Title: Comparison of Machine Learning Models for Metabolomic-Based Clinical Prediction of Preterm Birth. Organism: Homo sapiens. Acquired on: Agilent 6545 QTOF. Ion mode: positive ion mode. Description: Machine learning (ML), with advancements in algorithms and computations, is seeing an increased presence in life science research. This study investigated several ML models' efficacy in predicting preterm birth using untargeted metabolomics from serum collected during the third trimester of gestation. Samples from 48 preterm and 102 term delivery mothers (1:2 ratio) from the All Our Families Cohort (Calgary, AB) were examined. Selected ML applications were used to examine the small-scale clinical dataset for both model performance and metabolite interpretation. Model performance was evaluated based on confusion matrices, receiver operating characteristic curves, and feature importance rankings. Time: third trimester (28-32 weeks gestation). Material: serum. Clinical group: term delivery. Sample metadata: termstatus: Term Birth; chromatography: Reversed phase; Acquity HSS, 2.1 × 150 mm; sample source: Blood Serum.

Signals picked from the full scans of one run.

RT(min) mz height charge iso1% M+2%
1.24 246.206 1.7e3 - - -
1.25 215.052 2.3e3 1 15 -
1.25 320.157 1.8e3 - - -
1.26 86.097 4.8e4 1 6 -
1.26 289.089 1.6e3 - - -
1.26 132.102 4.6e5 - - -
1.26 261.094 4.3e3 - - -
1.27 245.099 1.8e4 1 7 -
1.27 173.078 6.3e3 - - -
1.27 231.084 3.1e3 - - -
1.27 157.047 2.7e3 - - -
1.27 171.063 9.5e4 - - -
1.28 133.105 2.2e4 1 6 -
1.28 159.028 2.0e3 - - -
1.29 135.003 5.1e3 - - -
1.29 175.048 4.2e3 1 7 -
1.29 153.065 2.3e3 - - -
1.29 221.033 2.1e3 - - -
1.32 154.047 2.6e3 - - -
1.32 228.084 3.5e3 1 10 -
1.38 94.504 1.9e3 - - -
1.40 66.004 2.7e3 - - -
1.40 269.054 2.1e3 - - -
1.41 112.028 1.6e4 - - -
1.42 86.518 8.5e3 - - -
1.46 158.963 3.8e3 - - -
1.46 90.948 1.9e3 - - -
1.46 108.042 5.3e3 - - -
1.46 75.010 1.8e3 - - -
1.51 192.980 2.2e3 - - -
1.51 177.007 1.1e4 - - -
1.51 141.958 5.8e3 - - -
1.59 203.008 2.0e4 1 4 -
1.59 215.053 9.6e3 1 7 -
1.59 113.963 6.7e3 - - -
1.61 185.079 3.2e3 1 10 -
1.63 212.089 1.8e3 - - -
1.65 168.063 2.0e3 - - -
1.66 171.063 4.8e3 - - -
1.66 116.070 1.9e3 - - -
1.68 213.073 2.6e3 - - -
1.70 173.079 7.7e4 1 3 1
1.73 132.102 3.1e4 - - -
1.73 86.097 3.0e3 1 9 -
1.74 157.083 3.3e3 - - -
1.76 289.089 3.5e3 1 10 -
1.77 149.019 2.1e3 - - -
1.78 154.047 1.7e4 1 4 -
1.84 235.034 1.7e3 - - -
1.87 118.086 6.7e3 1 6 -
1.90 245.099 1.2e4 1 8 -
1.90 171.020 2.1e3 - - -
1.91 185.079 4.6e4 1 4 -
1.92 212.089 9.0e3 1 7 -
1.94 191.029 2.0e3 - - -
1.95 169.048 1.1e4 1 5 -
1.96 140.069 2.8e4 1 4 -
1.98 167.031 3.1e3 - - -
2.03 100.112 7.1e3 1 6 -
2.05 199.058 2.3e3 - - -
2.06 294.155 1.2e4 1 10 -
2.08 78.997 1.7e3 - - -
2.09 189.102 2.7e4 1 9 -
2.09 198.074 3.0e3 - - -
2.13 102.970 2.7e3 - - -
2.13 187.094 1.9e3 - - -
2.16 231.084 4.0e3 - - -
2.16 191.079 1.7e3 - - -
2.22 161.019 3.9e3 - - -
2.24 157.047 2.1e3 - - -
2.29 213.073 3.1e3 - - -
2.30 245.100 2.7e4 1 6 -
2.30 143.068 2.9e3 - - -
2.33 186.113 9.1e3 1 8 -
2.38 138.091 1.8e3 - - -
2.44 157.083 5.2e3 1 6 -
2.45 194.079 1.7e4 1 6 -
2.46 187.094 1.0e4 1 6 -
2.52 305.147 4.8e3 1 14 -
2.53 166.087 5.3e5 1 8 -
2.53 120.081 2.8e5 1 5 -
2.53 149.059 2.0e3 - - -
2.53 95.049 1.8e3 - - -
2.53 103.055 1.9e4 1 7 -
2.53 131.049 1.9e3 - - -
2.54 107.049 2.0e3 - - -
2.61 189.043 1.9e3 - - -
2.61 227.089 2.3e3 - - -
2.64 199.058 1.9e3 - - -
2.65 100.076 6.9e4 1 3 -
2.65 122.058 3.2e4 1 4 -
2.67 213.073 2.9e4 1 5 -
2.68 154.084 1.1e5 - - -
2.69 132.102 1.7e4 - - -
2.70 155.087 4.4e3 1 8 -
2.70 90.091 1.7e3 - - -
2.73 192.063 2.4e3 - - -
2.78 183.063 6.1e3 1 8 -
2.82 84.959 3.7e3 - - -
2.82 321.141 1.6e3 - - -
2.83 201.110 6.3e4 1 5 -
2.83 202.144 1.8e3 - - -
2.86 229.070 1.7e3 - - -
2.87 201.074 7.7e3 1 7 -
2.88 100.076 3.3e3 - - -
2.90 167.068 1.7e3 - - -
2.91 229.104 1.6e3 - - -
2.94 184.170 8.6e3 1 9 -
2.94 102.092 1.9e3 - - -
2.95 217.105 2.4e5 1 6 1
2.95 195.123 2.8e3 - - -
2.96 157.084 6.5e4 1 4 -
2.96 70.013 3.8e3 - - -
2.96 239.138 2.0e3 - - -
2.98 138.053 2.4e3 - - -
2.98 228.120 2.2e3 - - -
3.01 187.094 5.1e3 1 6 -
3.02 171.063 3.8e3 - - -
3.05 232.154 3.8e3 1 10 -
3.07 168.063 4.1e3 1 7 -
3.07 268.115 2.0e3 - - -
3.07 170.118 3.9e3 1 9 -
3.08 431.225 2.0e3 - - -
3.09 229.068 3.2e3 1 9 -
3.09 301.125 9.2e3 1 10 -
3.11 199.094 2.5e3 - - -
3.12 197.079 9.3e3 1 8 -
3.13 201.110 1.8e5 1 5 -
3.14 231.170 2.7e3 1 13 -
3.15 219.053 1.7e3 - - -
3.16 157.084 1.2e5 1 4 -
3.19 185.042 1.7e3 - - -
3.19 213.073 1.7e3 - - -
3.20 302.196 1.1e4 1 12 -
3.20 376.232 5.1e3 1 15 -
3.20 258.206 2.2e3 1 15 -
3.21 207.110 1.0e4 1 7 -
3.22 223.057 5.7e3 1 10 -
3.23 89.507 8.4e3 - - -
3.25 239.139 3.1e3 1 15 -
3.27 187.094 4.4e4 1 4 -
3.27 140.143 3.0e3 1 11 -
3.27 61.007 1.2e4 - - -
3.27 169.083 2.7e3 - - -
3.28 305.147 6.0e3 - - -
3.29 229.068 3.3e4 1 5 1
3.29 332.206 3.7e3 1 15 -
3.31 258.170 4.2e3 1 10 -
3.31 199.094 2.9e3 - - -
3.32 181.084 2.1e3 - - -
3.33 81.521 5.4e3 - - -
3.35 243.083 2.1e3 - - -
3.36 185.079 3.0e3 - - -
3.38 224.090 3.1e4 1 6 -
3.38 243.183 6.0e3 2 31 -
3.39 197.079 3.0e4 1 5 -
3.40 303.141 8.0e3 1 11 -
3.41 261.131 6.0e4 1 6 -
3.41 293.147 2.0e3 1 14 -
3.43 157.084 3.3e5 1 4 -
3.43 135.101 3.6e3 - - -
3.43 227.088 3.7e3 - - -
3.44 181.072 5.5e3 - - -
3.44 183.063 2.0e3 - - -
3.45 263.137 6.1e3 1 11 -
3.46 257.099 1.7e3 - - -
3.46 221.170 4.4e3 2 24 -
3.47 205.098 2.6e5 1 9 -
3.47 188.071 2.4e5 1 8 -
3.47 416.215 6.1e4 1 14 -
3.47 434.225 1.8e4 1 14 -
3.47 146.060 6.5e3 1 8 -
3.47 144.081 5.1e3 1 10 -
3.47 159.091 4.7e3 1 10 -
3.47 118.065 4.6e3 1 11 -
3.47 132.080 3.3e3 - - -
3.47 170.060 2.1e3 1 15 -
3.48 372.188 3.0e3 1 17 -
3.48 209.078 2.1e3 - - -
3.48 229.104 2.1e3 - - -
3.49 223.057 3.8e3 - - -
3.51 219.110 3.0e3 - - -
3.51 183.100 2.5e3 - - -
3.53 231.120 5.4e3 - - -
3.55 199.157 2.3e3 2 25 -
3.56 144.174 4.0e3 - - -
3.57 241.104 1.9e3 - - -
3.57 404.214 1.7e3 1 26 -
3.58 175.034 1.4e4 1 5 -
3.58 105.526 4.0e3 - - -
3.58 261.125 2.3e3 - - -
3.58 169.017 2.2e3 - - -
3.58 153.052 2.0e3 - - -
3.58 432.209 1.9e3 - - -
3.58 180.100 2.7e3 - - -
3.59 227.089 4.8e4 1 6 -
3.59 151.032 1.7e4 1 7 3
3.59 241.155 1.2e4 1 11 -
3.59 319.162 1.9e3 - - -
3.59 542.294 1.8e3 - - -
